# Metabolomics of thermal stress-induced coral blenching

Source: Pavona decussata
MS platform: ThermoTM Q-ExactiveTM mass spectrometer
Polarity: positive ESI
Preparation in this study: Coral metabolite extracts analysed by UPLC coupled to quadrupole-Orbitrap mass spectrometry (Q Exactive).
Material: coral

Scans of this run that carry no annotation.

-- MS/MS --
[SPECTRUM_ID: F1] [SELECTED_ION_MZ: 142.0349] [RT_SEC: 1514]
• 128.0192 — 999
• 100.0246 — 478
• 105.0035 — 456
• 118.0350 — 305
• 113.9639 — 255
• 113.0190 — 213
• 131.9742 — 183
• 127.0346 — 163
• 72.9375 — 158
• 123.0140 — 151

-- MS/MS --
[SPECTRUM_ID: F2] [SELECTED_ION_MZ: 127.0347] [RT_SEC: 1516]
• 84.9601 — 999
• 113.0191 — 518
• 102.9705 — 283
• 127.0346 — 218
• 120.9809 — 149
• 99.0036 — 118
• 56.9654 — 85
• 116.9720 — 60
• 105.0035 — 45
• 109.1014 — 40

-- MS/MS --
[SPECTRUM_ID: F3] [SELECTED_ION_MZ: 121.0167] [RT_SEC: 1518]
• 88.9529 — 999
• 107.0010 — 391
• 106.9634 — 345
• 84.9602 — 221
• 106.0042 — 155
• 60.9583 — 146
• 121.0166 — 145
• 97.0081 — 140
• 111.0235 — 125
• 102.9706 — 84

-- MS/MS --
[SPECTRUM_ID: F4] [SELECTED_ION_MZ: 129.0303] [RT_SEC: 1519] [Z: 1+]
• 115.0148 — 999
• 113.0191 — 336
• 127.0346 — 259
• 69.0704 — 95
• 88.9528 — 50
• 99.0035 — 46
• 129.0301 — 45
• 83.0859 — 43
• 105.0036 — 40
• 116.9720 — 38

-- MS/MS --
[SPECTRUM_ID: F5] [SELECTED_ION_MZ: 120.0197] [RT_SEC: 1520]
• 105.0035 — 999
• 88.9529 — 370
• 106.0042 — 250
• 86.9931 — 231
• 91.0546 — 184
• 107.0011 — 125
• 106.9635 — 110
• 84.9599 — 99
• 120.0201 — 79
• 87.9938 — 76

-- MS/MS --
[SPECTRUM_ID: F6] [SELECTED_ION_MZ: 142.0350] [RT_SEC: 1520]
• 128.0192 — 999
• 105.0035 — 510
• 100.0246 — 489
• 118.0350 — 326
• 113.9638 — 275
• 113.0191 — 225
• 84.9600 — 214
• 131.9742 — 193
• 123.0138 — 188
• 72.9376 — 149

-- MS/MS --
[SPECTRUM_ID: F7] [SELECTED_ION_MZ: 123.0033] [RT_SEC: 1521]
• 99.0034 — 999
• 113.0190 — 959
• 97.0079 — 385
• 111.0233 — 201
• 58.9539 — 67
• 79.0546 — 50
• 78.9974 — 50
• 117.0141 — 43
• 81.0702 — 42
• 67.0545 — 31

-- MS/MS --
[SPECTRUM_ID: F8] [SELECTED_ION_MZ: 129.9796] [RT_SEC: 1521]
• 115.0147 — 999
• 84.9600 — 804
• 113.0190 — 307
• 127.0345 — 254
• 102.9705 — 223
• 88.9529 — 152
• 120.9809 — 126
• 116.9718 — 117
• 69.0704 — 113
• 56.9654 — 67

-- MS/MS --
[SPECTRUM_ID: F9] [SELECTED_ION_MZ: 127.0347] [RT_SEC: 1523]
• 84.9600 — 999
• 113.0190 — 461
• 102.9704 — 286
• 127.0345 — 203
• 120.9809 — 156
• 99.0035 — 116
• 56.9654 — 89
• 116.9721 — 61
• 85.9633 — 43
• 105.0035 — 41

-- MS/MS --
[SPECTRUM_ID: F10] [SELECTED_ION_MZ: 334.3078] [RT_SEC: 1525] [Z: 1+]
• 334.3079 — 999
• 95.0856 — 75
• 109.1014 — 58
• 167.8594 — 30

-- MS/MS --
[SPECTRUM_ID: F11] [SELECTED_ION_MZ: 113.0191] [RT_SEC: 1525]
• 65.0082 — 999
• 113.0189 — 100
• 67.0546 — 74
• 81.8712 — 58

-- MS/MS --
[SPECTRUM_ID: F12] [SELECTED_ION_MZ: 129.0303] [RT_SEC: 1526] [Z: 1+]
• 115.0147 — 999
• 113.0191 — 343
• 127.0345 — 253
• 69.0704 — 91
• 105.0036 — 48
• 88.9529 — 46
• 129.0300 — 43
• 99.0035 — 38
• 116.9718 — 37
• 55.0549 — 36
